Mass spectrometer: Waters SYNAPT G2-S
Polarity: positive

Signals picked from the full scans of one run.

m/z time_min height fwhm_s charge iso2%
603.3982 8.69 1.8e4 13 - -
720.4708 8.69 1.8e4 26 - -
740.4497 8.69 1.2e4 18 - -
666.0788 8.69 1.2e4 69 - -
681.0854 8.69 8.4e3 25 - -
666.7441 8.69 7.4e3 34 - -
639.3922 8.69 7.0e3 60 - -
595.3641 8.69 5.6e3 44 - -
705.4275 8.69 5.4e3 39 - -
100.9571 8.69 4.0e3 136 - -
592.3766 8.75 1.5e5 25 - -
687.4359 8.75 1.3e5 13 2 -
709.4488 8.75 1.1e5 16 2 -
544.0021 8.75 5.0e4 21 - -
558.6773 8.75 4.4e4 18 - -
804.5089 8.75 4.0e4 21 2 -
684.9573 8.75 3.5e4 13 - -
622.0504 8.75 2.7e4 21 3 -
581.3838 8.75 2.0e4 18 - -
636.7262 8.75 1.9e4 34 3 -
717.9387 8.75 1.7e4 18 - -
827.5231 8.75 1.6e4 34 - -
620.3972 8.75 1.5e4 18 - -
696.4242 8.75 1.4e4 26 - -
813.5020 8.75 1.1e4 55 - -
159.1380 8.75 1.0e4 60 - -
685.7585 8.75 8.5e3 21 - -
203.1640 8.75 6.6e3 56 - -
715.1074 8.75 4.7e3 34 - -
293.1949 8.75 4.0e3 39 - -
665.4228 8.83 1.4e5 18 2 -
548.3508 8.83 1.1e5 14 - -
760.4826 8.83 7.0e4 14 2 -
782.4954 8.83 4.7e4 26 2 -
529.3274 8.83 4.4e4 21 - -
578.0251 8.83 3.6e4 21 3 -
592.7000 8.83 3.6e4 21 3 -
673.4104 8.83 2.7e4 14 1 -
607.7102 8.83 2.4e4 21 - -
780.0169 8.83 1.6e4 14 - -
656.0739 8.83 1.6e4 18 3 -
652.4002 8.83 1.3e4 43 - -
670.7467 8.83 1.2e4 39 3 -
496.3384 8.89 6.2e6 18 - -
519.3259 8.89 2.0e5 25 - -
184.0733 8.89 9.1e4 30 - -
104.1073 8.89 7.7e4 18 - -
738.4699 8.89 6.3e4 25 2 -
833.5297 8.89 3.1e4 25 - -
618.9186 8.89 2.1e4 18 2 -
736.4925 8.89 1.9e4 21 - -
563.6843 8.89 1.8e4 21 - -
705.4643 8.89 1.7e4 26 - -
641.3966 8.89 1.5e4 77 3 -
747.4589 8.89 8.9e3 18 - -
842.5206 8.89 5.6e3 30 - -
694.4434 8.98 1.0e5 23 - -
621.3967 8.98 7.3e4 23 - -
716.4565 8.98 6.4e4 18 2 -
789.5028 8.98 4.4e4 23 2 -
691.9652 8.98 3.5e4 14 - -
548.6738 8.98 3.3e4 26 - -
597.3724 8.98 3.1e4 23 - -
811.5158 8.98 3.1e4 26 - -
600.3870 8.98 2.9e4 21 - -
612.0467 8.98 2.6e4 18 3 -
713.9772 8.98 2.2e4 18 - -
629.3860 8.98 1.7e4 21 - -
681.4159 8.98 1.7e4 26 - -
626.7222 8.98 1.4e4 18 3 -
725.4441 8.98 1.4e4 30 - -
690.4247 8.98 1.3e4 87 - -
676.0823 8.98 8.8e3 51 - -
522.3533 9.04 1.6e6 18 - -
544.3352 9.04 2.3e5 18 - -
672.4304 9.04 9.3e4 21 - -
650.4170 9.04 7.6e4 16 2 -
767.4886 9.04 5.1e4 18 2 -
582.6959 9.04 2.4e4 21 3 -
765.0097 9.04 1.9e4 30 2 -
646.0695 9.04 1.4e4 25 3 -
660.7434 9.04 1.2e4 23 - -
625.3848 9.04 8.9e3 55 - -
729.4485 9.04 7.3e3 43 - -
704.7704 9.04 5.8e3 34 - -
659.0911 9.04 5.1e3 26 - -
723.4636 9.13 6.8e4 16 - -
745.9770 9.13 4.0e4 16 2 -
818.5229 9.13 2.7e4 26 1 -
629.4088 9.13 2.4e4 13 - -
720.9848 9.13 2.3e4 25 - -
731.4526 9.13 1.9e4 26 - -
840.5365 9.13 1.8e4 16 - -
631.3934 9.13 1.8e4 25 - -
636.8918 9.13 1.2e4 21 - -
658.9050 9.13 1.1e4 30 2 -
678.4344 9.13 1.0e4 90 - -
680.0914 9.13 9.5e3 39 - -
694.7677 9.13 7.1e3 34 3 -
609.3801 9.13 6.1e3 30 - -
771.4824 9.19 1.4e5 18 1 15
815.5087 9.19 1.2e5 18 - -
701.4504 9.19 6.1e4 21 - -
796.5095 9.19 2.6e4 18 - -
587.3691 9.19 1.7e4 21 - -
709.9380 9.19 1.4e4 69 2 -
614.3782 9.19 1.3e4 34 2 -
665.7506 9.19 8.8e3 16 - -
103.0756 9.19 5.9e3 60 - -
618.3768 9.19 5.4e3 30 - -
758.1402 9.19 5.0e3 26 - -
683.4301 9.25 3.2e5 16 - -
640.4078 9.25 2.0e5 25 - -
727.4555 9.25 1.0e5 16 1 -
679.4374 9.25 5.1e4 16 2 -
657.4254 9.25 4.1e4 13 - -
752.4848 9.25 3.6e4 39 - -
774.4950 9.25 3.4e4 21 2 -
685.4350 9.25 3.3e4 13 - -
687.4288 9.25 1.7e4 55 2 -
847.5408 9.25 1.3e4 34 - -
636.0651 9.25 1.0e4 21 - -
650.7402 9.25 9.7e3 21 3 -
713.4336 9.25 9.1e3 43 - -
669.4135 9.25 7.9e3 26 - -
177.1120 9.25 7.1e3 82 - -
763.5022 9.25 7.0e3 30 - -
699.7706 9.25 6.6e3 34 - -
729.1206 9.25 5.3e3 30 - -
635.4109 9.34 3.4e4 26 - -
643.3979 9.34 1.5e4 25 - -
133.0861 9.34 1.3e4 90 - -
714.4491 9.34 1.2e4 73 - -
592.3688 9.34 1.2e4 21 - -
727.9930 9.34 1.1e4 21 - -
684.7616 9.34 8.8e3 39 - -
670.0877 9.34 8.3e3 21 - -
806.5638 9.34 7.5e3 30 - -
654.9072 9.34 6.6e3 18 - -
733.7897 9.34 6.5e3 26 - -
763.1450 9.34 4.6e3 25 - -
708.4532 9.40 3.2e4 30 - -
738.9592 9.40 1.2e4 60 - -
725.4613 9.40 9.6e3 102 - -
671.4119 9.40 8.7e3 73 - -
147.1017 9.40 8.2e3 78 - -
191.1275 9.40 7.5e3 82 - -
757.4834 9.40 7.3e3 35 - -
686.4431 9.48 2.8e4 18 - -
664.4260 9.48 2.5e4 21 - -
759.4828 9.48 2.3e4 21 2 -
781.4981 9.48 2.2e4 44 2 -
760.5811 9.48 2.2e4 48 1 -
651.3994 9.48 2.0e4 25 - -
689.4299 9.48 1.9e4 60 - -
786.4954 9.48 1.8e4 18 1 -
741.4677 9.48 1.6e4 30 - -
812.5023 9.48 1.6e4 56 - -
777.4809 9.48 1.6e4 51 - -
743.4701 9.48 1.4e4 60 - -
655.4113 9.48 1.4e4 39 - -
621.3856 9.48 1.3e4 48 - -
670.4124 9.48 1.1e4 48 - -
704.1085 9.48 1.0e4 39 3 -
785.5012 9.48 9.0e3 77 - -
752.8090 9.48 8.5e3 18 - -
732.4762 9.48 8.0e3 30 - -
734.2823 9.48 7.4e3 48 - -
779.5051 9.48 7.3e3 26 - -
788.6095 9.48 7.2e3 30 - -
798.5185 9.48 7.0e3 47 - -
675.4339 9.48 6.7e3 34 - -
724.1170 9.48 6.2e3 43 - -
524.3686 9.55 1.2e6 18 - -
737.4765 9.55 2.0e4 27 - -
757.4727 9.55 1.7e4 51 - -
695.4247 9.55 1.7e4 44 - -
810.5199 9.55 1.6e4 30 - -
735.4579 9.55 1.6e4 60 - -
786.5964 9.55 1.5e4 43 1 -
732.4532 9.55 1.4e4 102 - -
832.5298 9.55 1.4e4 18 - -
672.4186 9.55 1.4e4 43 2 -
760.4761 9.55 1.3e4 60 - -
814.5117 9.55 1.3e4 34 - -
821.5132 9.55 1.3e4 56 - -
654.4040 9.55 1.3e4 44 - -
808.4996 9.55 1.3e4 34 1 -
703.4500 9.55 1.3e4 30 - -
831.5208 9.55 1.2e4 53 - -
834.5173 9.55 1.2e4 39 - -
846.5276 9.55 1.1e4 48 - -
830.5234 9.55 1.1e4 48 - -
805.4944 9.55 1.1e4 73 - -
665.9124 9.55 9.9e3 51 - -
723.9524 9.55 9.9e3 55 - -
644.3978 9.55 9.3e3 34 - -
632.3919 9.55 9.0e3 30 - -
738.1294 9.55 8.9e3 26 - -
709.6375 9.55 8.2e3 68 - -
712.9443 9.55 8.0e3 39 - -
797.4968 9.63 2.2e4 51 1 61
745.4688 9.63 2.2e4 21 2 -
755.4753 9.63 2.1e4 53 - -
718.4492 9.63 2.0e4 60 2 -
826.5153 9.63 1.9e4 21 - -
719.4552 9.63 1.9e4 56 2 -
746.4650 9.63 1.9e4 51 - -
750.4645 9.63 1.9e4 51 1 -
715.4592 9.63 1.8e4 25 1 -
764.4753 9.63 1.8e4 39 1 -
758.4759 9.63 1.8e4 55 - -
801.5076 9.63 1.8e4 48 1 74
806.5037 9.63 1.7e4 30 - -
740.4660 9.63 1.7e4 30 - -
705.4471 9.63 1.7e4 65 2 -
825.5244 9.63 1.7e4 72 - -
827.5137 9.63 1.7e4 55 - -
699.4345 9.63 1.7e4 35 1 -
711.4475 9.63 1.7e4 65 2 -
706.4404 9.63 1.6e4 55 - -
792.4938 9.63 1.6e4 39 - -
668.4137 9.63 1.6e4 55 - -
793.4991 9.63 1.6e4 43 1 107
688.4273 9.63 1.5e4 48 - -
748.4777 9.63 1.5e4 25 - -
804.5019 9.63 1.5e4 56 - -
721.4454 9.63 1.5e4 48 - -
692.4242 9.63 1.4e4 55 - -
779.4827 9.63 1.4e4 51 - -
835.5207 9.63 1.4e4 48 - -
848.5360 9.63 1.3e4 60 - -
707.4561 9.63 1.3e4 60 - -
716.4390 9.63 1.3e4 47 2 -
682.4280 9.63 1.3e4 44 - -
772.4923 9.63 1.3e4 55 1 -
692.0279 9.63 1.2e4 48 - -
675.4163 9.63 1.2e4 48 - -
694.9312 9.63 1.2e4 39 - -
690.9297 9.63 1.1e4 43 - -
753.6653 9.63 1.1e4 51 - -
701.9366 9.63 1.1e4 25 - -
679.9232 9.63 1.1e4 46 - -
727.9540 9.63 1.1e4 53 - -
821.5258 9.63 1.1e4 64 - -
751.9786 9.63 1.1e4 48 - -
747.6585 9.63 1.1e4 68 - -
789.9909 9.63 1.0e4 35 2 -
766.9870 9.63 1.0e4 39 - -
763.9796 9.63 1.0e4 60 - -
773.9916 9.63 1.0e4 21 - -
753.9672 9.63 9.9e3 39 2 -
683.9306 9.63 9.7e3 21 - -
657.4021 9.63 9.6e3 47 - -
767.2833 9.63 9.5e3 30 - -
694.6309 9.63 9.3e3 51 - -
645.3953 9.63 9.2e3 51 - -
661.9111 9.63 8.9e3 39 - -
748.9636 9.63 8.9e3 51 - -
762.8093 9.63 8.6e3 39 - -
748.7969 9.63 8.6e3 38 - -
690.2526 9.63 8.2e3 42 - -
845.5245 9.63 8.2e3 60 - -
713.7815 9.63 8.2e3 47 3 -
700.8328 9.63 8.2e3 35 - -
746.8735 9.63 8.1e3 34 - -
769.4681 9.63 8.1e3 39 - -
713.9428 9.63 8.0e3 48 - -
700.9473 9.63 8.0e3 39 - -
709.8372 9.63 7.8e3 39 - -
714.7765 9.63 7.7e3 99 - -
705.1020 9.63 7.0e3 78 3 -
841.0265 9.63 6.8e3 51 - -
748.0590 9.63 6.7e3 21 - -
701.0306 9.63 6.7e3 39 - -
803.0088 9.63 6.5e3 26 - -
808.5191 9.63 6.4e3 39 - -
712.4441 9.69 2.3e4 43 1 -
695.4326 9.69 2.1e4 47 1 -
762.4735 9.69 2.0e4 21 - -
749.4702 9.69 2.0e4 56 - -
733.4578 9.69 2.0e4 56 - -
720.4505 9.69 1.9e4 51 - -
742.4713 9.69 1.9e4 30 - -
698.4332 9.69 1.8e4 44 - -
731.4624 9.69 1.7e4 21 - -
761.4733 9.69 1.7e4 44 - -
752.4757 9.69 1.7e4 51 2 -
734.4596 9.69 1.6e4 42 - -
685.4255 9.69 1.6e4 44 - -
673.4226 9.69 1.6e4 64 - -
674.4177 9.69 1.5e4 51 - -
800.5006 9.69 1.5e4 65 1 68
778.4874 9.69 1.5e4 86 - -
841.5219 9.69 1.5e4 56 - -
770.4847 9.69 1.4e4 90 - -
703.4332 9.69 1.3e4 43 - -
847.5287 9.69 1.2e4 60 - -
660.4057 9.69 1.2e4 52 3 -
730.9592 9.69 1.2e4 21 - -
647.3984 9.69 1.2e4 34 1 -
653.4058 9.69 1.2e4 115 - -
794.4909 9.69 1.1e4 73 - -
788.5096 9.69 1.1e4 60 - -
726.4453 9.69 1.0e4 51 2 -
813.5026 9.69 9.9e3 39 - -
650.4037 9.69 9.7e3 35 - -
800.6871 9.69 9.4e3 30 - -
760.9676 9.69 9.4e3 60 - -
780.5006 9.69 9.3e3 39 - -
744.9732 9.69 8.7e3 86 - -
628.3907 9.69 8.7e3 39 - -
710.1035 9.69 8.7e3 25 - -
849.5254 9.69 8.5e3 57 - -
768.2753 9.69 8.5e3 59 - -
749.9651 9.69 8.5e3 73 - -
761.2818 9.69 8.4e3 30 - -
778.8910 9.69 8.3e3 51 - -
700.0970 9.69 8.2e3 64 3 -
780.0838 9.69 8.2e3 35 - -
707.0343 9.69 8.1e3 48 - -
759.2723 9.69 8.0e3 77 - -
670.9112 9.69 7.7e3 48 - -
845.5441 9.69 7.4e3 39 - -
826.0177 9.69 7.4e3 51 - -
719.7765 9.69 7.3e3 26 - -
699.8429 9.69 6.9e3 34 - -
769.9840 9.69 6.8e3 35 - -
715.6408 9.69 6.6e3 60 - -
838.5124 9.69 6.1e3 51 - -
728.1284 9.69 5.8e3 39 - -
741.4550 9.76 1.8e4 34 2 -
742.4577 9.76 1.8e4 52 1 -
756.4702 9.76 1.6e4 51 2 -
677.4213 9.76 1.4e4 69 - -
736.4545 9.76 1.4e4 51 - -
829.5147 9.76 1.4e4 86 - -
693.4402 9.76 1.2e4 95 - -
837.5264 9.76 1.2e4 55 - -
760.4901 9.76 1.1e4 26 - -
762.0744 9.76 1.0e4 26 - -
744.8596 9.76 1.0e4 51 - -
762.2718 9.76 9.9e3 18 - -
659.4056 9.76 9.6e3 21 - -
839.5384 9.76 9.5e3 56 - -
723.2537 9.76 9.3e3 47 - -
751.2887 9.76 9.2e3 30 - -
774.2783 9.76 8.8e3 30 - -
771.4696 9.76 8.2e3 35 - -
706.8346 9.76 7.9e3 21 - -
744.1251 9.76 7.4e3 65 - -
791.8905 9.76 7.3e3 26 - -
809.2996 9.76 7.3e3 26 - -
808.5789 9.76 7.2e3 60 - -
803.2964 9.76 6.9e3 35 - -
750.8639 9.76 6.9e3 39 - -
744.4661 9.84 2.0e4 42 - -
782.4851 9.84 1.7e4 60 - -
718.4414 9.84 1.5e4 51 1 -
701.4374 9.84 1.4e4 48 - -
791.4930 9.84 1.3e4 51 - -
667.4192 9.84 1.3e4 56 - -
710.4485 9.84 1.2e4 48 - -
722.4626 9.84 1.2e4 30 - -
707.4317 9.84 1.0e4 69 - -
686.9316 9.84 9.7e3 30 - -
791.2927 9.84 9.6e3 35 - -
774.0781 9.84 9.4e3 46 - -
696.4331 9.84 9.1e3 89 - -
624.3860 9.84 8.0e3 38 - -
727.6406 9.84 7.9e3 34 - -
704.9333 9.84 7.7e3 72 - -
676.2326 9.84 7.4e3 21 - -
819.0107 9.84 7.3e3 60 - -
714.6038 9.84 7.2e3 35 - -
747.8623 9.84 7.2e3 35 - -
677.2202 9.84 7.2e3 43 - -
735.0644 9.84 7.2e3 35 - -
698.0297 9.84 7.0e3 21 - -
689.2241 9.84 6.9e3 30 - -
738.8560 9.84 6.9e3 34 - -
782.5647 9.90 2.2e4 26 1 -
784.4975 9.90 1.3e4 93 - -
751.4824 9.90 1.2e4 76 - -
774.4804 9.90 1.2e4 46 - -
820.5119 9.90 1.2e4 56 - -
823.5161 9.90 1.2e4 55 - -
807.5052 9.90 1.2e4 69 - -
844.5278 9.90 1.1e4 48 - -
754.4768 9.90 1.1e4 42 - -
735.6596 9.90 9.9e3 42 - -
803.0995 9.90 9.3e3 17 - -
730.2479 9.90 8.2e3 48 - -
782.6819 9.90 7.9e3 52 - -
657.4126 9.90 7.8e3 47 - -
726.8557 9.90 7.6e3 22 - -
785.4788 9.90 7.5e3 55 - -
722.1090 9.90 5.8e3 38 - -
697.4319 9.98 1.5e4 76 - -
822.5141 9.98 1.2e4 46 - -
